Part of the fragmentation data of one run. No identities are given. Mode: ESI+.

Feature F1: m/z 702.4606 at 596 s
<peaks>
> 123.039[15]
> 137.055[8]
> 158.962[8]
> 181.082[9]
> 193.082[8]
> 195.097[7]
> 197.074[13]
> 209.076[10]
> 211.093[10]
> 226.948[31]
> 235.128[7]
> 237.107[7]
> 329.152[9]
> 601.509[7]
> 682.431[17]
> 682.691[16]
> 682.936[19]
> 698.477[11]
> 698.976[83]
> 699.481[69]
> 699.979[27]
> 700.488[12]
> 700.550[7]
> 700.690[7]
> 702.460[1000]
</peaks>

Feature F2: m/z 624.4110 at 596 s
<peaks>
> 477.983[46]
> 539.998[129]
> 622.020[1000]
> 624.411[474]
</peaks>

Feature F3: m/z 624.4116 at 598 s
<peaks>
> 477.982[43]
> 539.999[121]
> 622.020[1000]
> 624.411[542]
</peaks>

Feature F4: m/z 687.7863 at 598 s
<peaks>
> 117.088[8]
> 123.039[25]
> 137.054[21]
> 181.081[18]
> 193.082[9]
> 195.094[22]
> 197.076[13]
> 211.088[9]
> 226.947[14]
> 235.093[8]
> 235.127[8]
> 237.109[11]
> 239.123[7]
> 251.123[7]
> 253.102[10]
> 253.136[11]
> 255.114[11]
> 267.117[8]
> 329.151[13]
> 369.183[8]
> 381.183[10]
> 385.176[12]
> 627.517[8]
> 671.425[12]
> 671.672[15]
> 671.925[18]
> 672.178[13]
> 685.354[14]
> 685.431[20]
> 685.567[27]
> 685.639[12]
> 687.785[1000]
</peaks>

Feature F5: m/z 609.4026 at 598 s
<peaks>
> 123.040[25]
> 137.053[9]
> 165.050[8]
> 179.065[9]
> 181.081[15]
> 183.060[11]
> 195.095[14]
> 197.075[17]
> 200.949[74]
> 205.080[9]
> 223.092[11]
> 237.106[10]
> 249.104[8]
> 251.119[11]
> 255.116[11]
> 309.130[13]
> 311.144[10]
> 336.923[11]
> 369.182[9]
> 607.306[11]
> 607.382[8]
> 609.402[1000]
</peaks>

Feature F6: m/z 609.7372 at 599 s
<peaks>
> 123.040[19]
> 137.055[14]
> 179.063[8]
> 181.083[8]
> 195.097[11]
> 197.073[9]
> 200.949[91]
> 209.077[9]
> 223.092[8]
> 226.948[11]
> 235.127[7]
> 237.105[12]
> 251.081[6]
> 251.122[6]
> 253.102[7]
> 255.116[11]
> 295.146[6]
> 313.159[7]
> 329.150[7]
> 336.920[10]
> 591.131[9]
> 607.345[6]
> 607.901[20]
> 608.153[26]
> 609.737[1000]
</peaks>

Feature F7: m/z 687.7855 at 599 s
<peaks>
> 123.039[18]
> 137.055[11]
> 181.081[14]
> 193.081[7]
> 195.097[14]
> 197.075[8]
> 209.078[7]
> 226.947[12]
> 235.126[6]
> 237.104[7]
> 253.101[7]
> 255.116[11]
> 265.102[7]
> 271.110[7]
> 309.161[7]
> 313.159[8]
> 329.150[17]
> 385.181[8]
> 627.520[9]
> 671.417[7]
> 671.679[22]
> 671.925[13]
> 672.173[8]
> 684.622[8]
> 685.363[13]
> 685.428[26]
> 685.565[29]
> 685.631[10]
> 687.784[1000]
</peaks>

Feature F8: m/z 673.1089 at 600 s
<peaks>
> 123.040[32]
> 137.055[15]
> 181.082[24]
> 195.096[16]
> 197.072[9]
> 200.950[38]
> 209.077[14]
> 211.092[9]
> 223.094[12]
> 237.106[15]
> 251.118[11]
> 255.118[10]
> 267.116[12]
> 313.156[14]
> 329.154[15]
> 355.167[10]
> 369.180[8]
> 655.686[11]
> 660.674[14]
> 660.920[9]
> 669.450[15]
> 669.941[17]
> 670.199[12]
> 670.443[25]
> 670.521[9]
> 670.692[9]
> 670.950[14]
> 671.312[11]
> 671.368[12]
> 671.427[78]
> 671.543[26]
> 673.110[1000]
</peaks>

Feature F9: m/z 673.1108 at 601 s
<peaks>
> 123.040[18]
> 137.054[9]
> 181.081[19]
> 197.074[10]
> 200.948[26]
> 209.075[8]
> 226.950[7]
> 237.106[13]
> 253.102[7]
> 253.135[6]
> 255.120[14]
> 264.267[7]
> 307.147[7]
> 313.156[9]
> 329.151[24]
> 336.919[7]
> 648.424[8]
> 660.421[7]
> 660.667[10]
> 669.437[7]
> 669.541[9]
> 669.947[18]
> 670.444[25]
> 670.951[9]
> 671.358[12]
> 671.425[33]
> 671.541[18]
> 673.110[1000]
</peaks>

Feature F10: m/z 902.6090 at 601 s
<peaks>
> 137.057[8]
> 181.083[6]
> 200.949[5]
> 226.948[15]
> 844.541[6]
> 899.612[17]
> 899.941[21]
> 900.268[28]
> 900.604[28]
> 900.941[18]
> 902.609[1000]
</peaks>

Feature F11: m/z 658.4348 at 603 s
<peaks>
> 123.040[31]
> 137.056[16]
> 138.060[10]
> 181.080[20]
> 193.079[17]
> 195.098[14]
> 197.075[19]
> 209.077[17]
> 211.089[11]
> 221.111[11]
> 223.090[14]
> 237.105[12]
> 253.099[10]
> 253.136[11]
> 255.117[15]
> 295.145[10]
> 311.144[11]
> 329.153[13]
> 609.734[10]
> 638.406[16]
> 638.653[34]
> 638.911[20]
> 639.152[12]
> 655.376[9]
> 655.431[42]
> 655.546[21]
> 655.678[46]
> 655.930[43]
> 656.182[18]
> 656.428[19]
> 656.517[10]
> 656.552[11]
> 658.435[1000]
</peaks>

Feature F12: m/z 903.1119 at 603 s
<peaks>
> 123.040[7]
> 226.949[14]
> 362.922[7]
> 843.882[8]
> 844.217[9]
> 858.559[8]
> 880.935[10]
> 899.607[27]
> 899.947[27]
> 900.269[41]
> 900.606[47]
> 900.940[26]
> 901.282[13]
> 901.602[45]
> 903.110[1000]
</peaks>

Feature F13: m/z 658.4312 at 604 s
<peaks>
> 123.040[30]
> 137.054[14]
> 179.067[8]
> 181.080[20]
> 193.080[13]
> 197.074[20]
> 209.075[15]
> 211.089[10]
> 223.091[8]
> 237.106[13]
> 255.114[9]
> 295.147[13]
> 311.140[9]
> 323.140[8]
> 329.150[14]
> 609.734[9]
> 638.403[19]
> 638.651[24]
> 638.906[18]
> 639.158[10]
> 655.355[10]
> 655.423[32]
> 655.534[17]
> 655.571[14]
> 655.679[40]
> 655.932[34]
> 656.181[27]
> 656.344[8]
> 656.429[20]
> 656.552[14]
> 658.431[1000]
</peaks>

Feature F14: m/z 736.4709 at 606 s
<peaks>
> 123.038[16]
> 137.051[6]
> 158.960[6]
> 163.069[6]
> 179.065[7]
> 181.075[6]
> 193.075[7]
> 197.071[9]
> 200.947[11]
> 209.069[11]
> 211.089[7]
> 223.089[9]
> 226.944[19]
> 237.102[7]
> 253.136[6]
> 255.113[8]
> 271.107[6]
> 295.144[6]
> 329.151[5]
> 335.136[5]
> 702.946[5]
> 719.200[11]
> 719.441[7]
> 721.473[5]
> 733.568[10]
> 734.456[6]
> 734.801[6]
> 736.469[1000]
</peaks>

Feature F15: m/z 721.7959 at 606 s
<peaks>
> 123.037[26]
> 137.053[10]
> 158.957[8]
> 181.076[16]
> 193.076[14]
> 209.071[14]
> 226.946[9]
> 255.108[8]
> 295.139[8]
> 329.148[8]
> 685.417[10]
> 686.427[9]
> 702.453[16]
> 702.955[19]
> 703.200[27]
> 703.454[20]
> 703.702[7]
> 707.944[10]
> 708.439[11]
> 718.942[13]
> 719.192[19]
> 719.343[8]
> 719.441[25]
> 719.514[8]
> 719.688[10]
> 719.940[7]
> 720.195[8]
> 721.795[1000]
</peaks>

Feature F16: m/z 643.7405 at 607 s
<peaks>
> 123.036[41]
> 137.052[25]
> 181.075[24]
> 184.883[9]
> 193.074[12]
> 195.091[17]
> 197.071[16]
> 200.943[25]
> 205.073[12]
> 209.069[25]
> 211.086[12]
> 226.942[10]
> 237.098[13]
> 255.109[23]
> 267.109[11]
> 281.125[14]
> 295.137[13]
> 313.154[10]
> 329.144[22]
> 341.145[11]
> 585.456[9]
> 627.390[17]
> 627.636[24]
> 627.885[9]
> 640.419[9]
> 640.893[10]
> 640.928[14]
> 641.301[23]
> 641.407[26]
> 641.478[15]
> 641.909[22]
> 643.741[1000]
</peaks>

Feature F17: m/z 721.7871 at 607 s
<peaks>
> 123.036[16]
> 137.052[13]
> 158.957[8]
> 163.065[6]
> 181.075[8]
> 193.075[10]
> 195.092[8]
> 197.068[13]
> 226.941[11]
> 237.098[13]
> 255.109[6]
> 271.106[8]
> 329.144[9]
> 685.917[6]
> 686.164[7]
> 702.945[9]
> 703.188[21]
> 703.434[10]
> 703.690[6]
> 707.936[6]
> 708.430[7]
> 718.540[6]
> 719.183[18]
> 719.349[8]
> 719.441[17]
> 719.545[7]
> 721.786[1000]
</peaks>

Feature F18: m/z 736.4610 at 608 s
<peaks>
> 123.036[19]
> 137.051[9]
> 158.957[8]
> 181.074[12]
> 195.090[7]
> 197.071[18]
> 200.943[8]
> 213.099[7]
> 226.941[29]
> 235.122[7]
> 237.101[11]
> 255.108[8]
> 329.138[7]
> 399.179[8]
> 403.165[9]
> 692.438[10]
> 702.952[9]
> 703.189[11]
> 703.444[8]
> 732.813[7]
> 733.315[6]
> 733.463[8]
> 734.140[7]
> 736.461[1000]
</peaks>

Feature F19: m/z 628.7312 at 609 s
<peaks>
> 123.036[34]
> 137.051[17]
> 153.046[8]
> 181.073[12]
> 193.073[12]
> 195.090[13]
> 197.070[16]
> 209.068[13]
> 221.103[9]
> 223.083[10]
> 235.121[8]
> 237.098[20]
> 251.115[10]
> 253.131[7]
> 255.110[11]
> 295.135[8]
> 311.132[8]
> 323.129[10]
> 325.145[7]
> 329.144[22]
> 341.134[9]
> 385.173[8]
> 625.362[9]
> 625.486[7]
> 628.730[1000]
</peaks>

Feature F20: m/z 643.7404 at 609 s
<peaks>
> 123.034[27]
> 137.050[11]
> 181.076[15]
> 195.093[14]
> 197.069[13]
> 200.942[32]
> 209.069[11]
> 211.085[12]
> 221.104[7]
> 237.100[12]
> 253.097[8]
> 255.109[11]
> 265.092[7]
> 295.138[9]
> 311.128[8]
> 313.149[10]
> 327.128[7]
> 329.142[13]
> 557.468[10]
> 627.378[7]
> 640.409[10]
> 640.908[7]
> 641.306[15]
> 641.406[27]
> 641.492[11]
> 641.541[12]
> 641.897[10]
> 643.739[1000]
</peaks>

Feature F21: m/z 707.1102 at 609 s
<peaks>
> 123.037[19]
> 137.050[11]
> 158.958[10]
> 181.075[11]
> 195.092[9]
> 197.070[14]
> 200.943[25]
> 209.068[7]
> 211.082[7]
> 226.943[8]
> 237.098[7]
> 239.114[7]
> 253.092[7]
> 255.108[8]
> 311.130[7]
> 329.143[13]
> 387.180[7]
> 403.174[10]
> 686.667[12]
> 691.688[8]
> 691.932[15]
> 692.187[21]
> 692.435[15]
> 692.684[11]
> 703.441[48]
> 703.693[31]
> 703.941[20]
> 704.204[8]
> 704.434[19]
> 704.518[7]
> 705.369[7]
> 705.454[14]
> 705.546[6]
> 707.111[1000]
</peaks>

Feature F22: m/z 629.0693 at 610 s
<peaks>
> 123.036[12]
> 137.052[7]
> 158.957[7]
> 179.062[7]
> 181.078[6]
> 193.076[5]
> 195.092[7]
> 197.070[9]
> 223.085[6]
> 253.096[6]
> 255.109[8]
> 311.137[5]
> 329.143[10]
> 571.482[10]
> 627.313[6]
> 627.388[19]
> 627.507[21]
> 629.068[1000]
</peaks>

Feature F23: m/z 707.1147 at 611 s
<peaks>
> 123.037[16]
> 137.053[5]
> 181.076[12]
> 193.077[8]
> 195.091[7]
> 197.069[16]
> 200.944[26]
> 209.071[7]
> 226.943[8]
> 237.099[12]
> 255.112[7]
> 295.145[6]
> 325.147[6]
> 329.146[10]
> 336.912[8]
> 345.138[6]
> 409.206[6]
> 421.201[7]
> 675.409[5]
> 686.427[6]
> 686.679[6]
> 691.943[8]
> 692.187[18]
> 692.434[13]
> 703.195[7]
> 703.452[25]
> 703.698[26]
> 703.950[14]
> 704.184[9]
> 704.419[9]
> 704.555[6]
> 704.696[5]
> 705.322[6]
> 705.419[6]
> 705.461[10]
> 707.115[1000]
</peaks>

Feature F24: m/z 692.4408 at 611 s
<peaks>
> 123.036[17]
> 137.052[11]
> 158.958[8]
> 179.061[7]
> 181.076[18]
> 183.056[7]
> 193.078[9]
> 197.069[10]
> 209.067[8]
> 226.942[23]
> 237.101[9]
> 249.102[7]
> 255.109[13]
> 311.133[11]
> 329.145[20]
> 335.168[6]
> 369.177[8]
> 385.165[9]
> 643.407[7]
> 643.739[9]
> 674.910[18]
> 675.163[18]
> 675.414[17]
> 675.669[16]
> 689.346[7]
> 689.533[10]
> 690.549[6]
> 692.440[1000]
</peaks>

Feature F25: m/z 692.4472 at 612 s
<peaks>
> 123.038[16]
> 177.083[6]
> 181.077[14]
> 195.092[6]
> 197.072[9]
> 209.072[7]
> 211.090[8]
> 216.915[7]
> 226.947[20]
> 237.104[13]
> 239.080[6]
> 251.117[6]
> 255.110[9]
> 271.107[6]
> 283.109[6]
> 313.155[8]
> 329.152[11]
> 385.171[10]
> 387.192[9]
> 629.527[6]
> 674.924[13]
> 675.175[14]
> 675.424[15]
> 675.671[6]
> 689.349[9]
> 689.542[8]
> 692.448[1000]
</peaks>

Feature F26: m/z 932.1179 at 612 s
<peaks>
> 123.037[6]
> 137.052[6]
> 197.072[6]
> 226.944[9]
> 877.897[6]
> 878.234[6]
> 928.948[6]
> 929.274[9]
> 929.424[6]
> 929.613[15]
> 929.936[20]
> 930.271[20]
> 930.605[51]
> 932.120[1000]
</peaks>

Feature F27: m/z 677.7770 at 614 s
<peaks>
> 123.038[27]
> 137.054[18]
> 181.077[15]
> 195.094[10]
> 197.074[12]
> 200.948[58]
> 209.073[10]
> 211.087[12]
> 223.091[11]
> 226.947[12]
> 251.118[14]
> 255.113[11]
> 271.109[12]
> 329.149[13]
> 336.925[10]
> 409.254[10]
> 438.272[10]
> 629.077[31]
> 629.416[22]
> 663.917[20]
> 664.171[28]
> 664.424[15]
> 664.673[12]
> 674.928[56]
> 675.179[82]
> 675.336[10]
> 675.428[74]
> 675.674[22]
> 675.932[15]
> 676.179[14]
> 677.777[1000]
</peaks>

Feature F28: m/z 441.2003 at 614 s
<peaks>
> 123.039[1000]
> 124.041[95]
> 132.985[86]
> 137.054[345]
> 163.073[156]
> 177.085[292]
> 179.064[165]
> 179.100[104]
> 181.080[553]
> 183.057[146]
> 193.078[407]
> 195.095[231]
> 197.074[363]
> 209.072[222]
> 211.089[105]
> 221.113[172]
> 223.090[193]
> 235.126[196]
> 237.104[414]
> 237.141[108]
> 238.109[121]
> 251.079[193]
> 251.121[357]
> 253.096[153]
> 253.137[142]
> 255.113[229]
> 267.115[152]
> 283.109[87]
> 295.144[209]
> 307.144[90]
> 309.126[98]
> 309.164[109]
> 311.140[192]
> 311.180[96]
> 439.216[189]
> 441.196[206]
</peaks>

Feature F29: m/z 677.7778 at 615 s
<peaks>
> 123.039[24]
> 137.055[10]
> 158.963[7]
> 165.084[7]
> 181.081[14]
> 183.059[11]
> 195.094[9]
> 197.076[8]
> 200.948[65]
> 209.072[10]
> 223.090[8]
> 226.946[11]
> 237.104[8]
> 251.120[9]
> 255.116[11]
> 329.149[11]
> 629.081[15]
> 629.407[13]
> 663.922[17]
> 664.170[15]
> 664.423[7]
> 674.926[31]
> 675.178[57]
> 675.426[44]
> 675.681[19]
> 677.778[1000]
</peaks>

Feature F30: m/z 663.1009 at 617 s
<peaks>
> 123.038[31]
> 132.986[10]
> 137.055[16]
> 179.065[15]
> 181.079[18]
> 193.082[20]
> 195.096[11]
> 197.073[28]
> 205.080[11]
> 209.074[33]
> 211.086[11]
> 223.091[10]
> 226.946[13]
> 237.102[18]
> 251.120[13]
> 252.872[10]
> 253.103[20]
> 255.116[20]
> 267.114[11]
> 311.137[11]
> 329.151[28]
> 644.420[10]
> 659.431[13]
> 660.499[10]
> 660.548[11]
> 661.323[12]
> 661.388[14]
> 661.443[18]
> 661.513[10]
> 663.102[1000]
</peaks>

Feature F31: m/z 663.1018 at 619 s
<peaks>
> 123.040[17]
> 137.054[14]
> 158.961[9]
> 179.065[7]
> 181.079[9]
> 193.079[10]
> 197.073[18]
> 200.948[7]
> 209.073[10]
> 226.947[14]
> 249.143[7]
> 255.113[11]
> 271.110[9]
> 307.143[11]
> 313.151[8]
> 323.141[10]
> 325.151[7]
> 329.152[9]
> 341.150[7]
> 659.441[14]
> 659.682[12]
> 659.930[8]
> 660.539[8]
> 661.335[7]
> 661.400[12]
> 661.442[12]
> 663.102[1000]
</peaks>

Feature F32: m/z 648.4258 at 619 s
<peaks>
> 123.039[21]
> 137.054[10]
> 153.049[7]
> 179.064[6]
> 179.102[6]
> 181.079[16]
> 183.059[6]
> 193.082[7]
> 195.094[7]
> 197.074[17]
> 209.075[6]
> 211.090[6]
> 235.128[6]
> 237.104[7]
> 255.115[14]
> 271.106[6]
> 313.152[10]
> 325.154[7]
> 329.151[21]
> 341.150[8]
> 585.503[13]
> 587.491[7]
> 628.749[8]
> 631.153[8]
> 631.406[9]
> 645.427[6]
> 645.480[7]
> 645.526[16]
> 646.493[7]
> 646.537[8]
> 646.740[6]
> 648.427[1000]
</peaks>

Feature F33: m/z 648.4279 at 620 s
<peaks>
> 123.038[19]
> 137.054[9]
> 179.065[8]
> 181.079[7]
> 195.095[8]
> 197.076[11]
> 221.110[7]
> 237.107[5]
> 255.115[9]
> 267.118[6]
> 329.150[13]
> 341.150[5]
> 345.143[5]
> 585.508[10]
> 630.905[6]
> 631.153[11]
> 631.402[6]
> 645.416[6]
> 645.520[9]
> 646.534[7]
> 648.428[1000]
</peaks>

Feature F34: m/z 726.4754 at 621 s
<peaks>
> 123.040[24]
> 137.056[13]
> 165.049[8]
> 181.080[11]
> 193.078[9]
> 195.096[10]
> 197.074[12]
> 209.074[9]
> 223.092[12]
> 226.947[13]
> 237.108[14]
> 253.099[12]
> 255.114[9]
> 267.114[9]
> 341.150[8]
> 381.184[9]
> 385.175[8]
> 685.420[13]
> 689.945[9]
> 711.460[9]
> 711.699[8]
> 711.952[12]
> 712.197[9]
> 722.964[9]
> 723.459[16]
> 726.475[1000]
</peaks>

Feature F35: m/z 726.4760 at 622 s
<peaks>
> 123.038[26]
> 137.055[13]
> 158.962[10]
> 179.062[10]
> 181.079[13]
> 193.081[10]
> 195.096[8]
> 197.074[9]
> 209.075[10]
> 223.089[7]
> 226.947[13]
> 237.105[9]
> 251.121[14]
> 253.096[7]
> 255.115[11]
> 267.115[7]
> 329.152[10]
> 369.182[10]
> 685.422[15]
> 686.426[10]
> 689.432[7]
> 689.940[8]
> 711.458[12]
> 711.703[9]
> 711.951[10]
> 723.466[11]
> 724.477[8]
> 726.476[1000]
</peaks>

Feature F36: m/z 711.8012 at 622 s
<peaks>
> 123.040[21]
> 137.055[16]
> 179.065[12]
> 181.081[9]
> 197.074[14]
> 200.947[22]
> 209.074[11]
> 251.121[10]
> 253.099[11]
> 255.119[13]
> 267.111[9]
> 311.143[11]
> 329.150[11]
> 369.178[10]
> 397.176[9]
> 648.091[13]
> 648.431[10]
> 663.102[9]
> 663.444[10]
> 678.679[11]
> 691.709[8]
> 692.211[17]
> 692.462[16]
> 692.959[9]
> 709.370[9]
> 709.470[15]
> 709.722[10]
> 711.801[1000]
</peaks>

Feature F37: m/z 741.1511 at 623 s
<peaks>
> 123.037[25]
> 137.056[16]
> 181.080[14]
> 191.064[14]
> 197.073[24]
> 200.949[41]
> 207.095[12]
> 209.077[14]
> 226.948[18]
> 237.107[20]
> 253.099[17]
> 255.114[18]
> 325.157[11]
> 329.153[17]
> 369.186[13]
> 381.182[11]
> 439.230[11]
> 648.088[12]
> 728.473[16]
> 728.719[13]
> 737.493[22]
> 738.491[17]
> 738.986[34]
> 739.239[60]
> 739.369[14]
> 739.482[127]
> 739.556[13]
> 741.152[1000]
</peaks>

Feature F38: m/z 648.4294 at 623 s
<peaks>
> 123.039[6]
> 329.149[7]
> 648.428[1000]
</peaks>

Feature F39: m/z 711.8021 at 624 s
<peaks>
> 123.039[25]
> 137.054[8]
> 177.085[7]
> 179.065[9]
> 181.080[17]
> 183.059[7]
> 195.096[9]
> 197.074[7]
> 200.947[15]
> 209.073[7]
> 223.089[7]
> 226.945[8]
> 237.105[11]
> 255.116[11]
> 267.116[7]
> 295.149[8]
> 313.156[7]
> 329.154[12]
> 336.920[7]
> 351.171[8]
> 367.169[7]
> 663.105[7]
> 678.674[8]
> 681.204[8]
> 691.952[16]
> 692.206[11]
> 692.453[10]
> 709.389[7]
> 709.448[10]
> 711.801[1000]
</peaks>

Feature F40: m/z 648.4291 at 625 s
<peaks>
> 123.039[10]
> 197.075[5]
> 329.152[8]
> 645.537[6]
> 645.668[6]
> 648.429[1000]
</peaks>

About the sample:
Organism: Mus musculus
MS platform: maXis
Study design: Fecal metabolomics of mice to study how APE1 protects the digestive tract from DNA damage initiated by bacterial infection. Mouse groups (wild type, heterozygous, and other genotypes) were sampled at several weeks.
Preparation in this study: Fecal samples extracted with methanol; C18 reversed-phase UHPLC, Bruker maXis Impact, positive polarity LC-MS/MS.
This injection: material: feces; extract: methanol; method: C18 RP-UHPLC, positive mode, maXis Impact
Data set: SEED Mouse Fecal
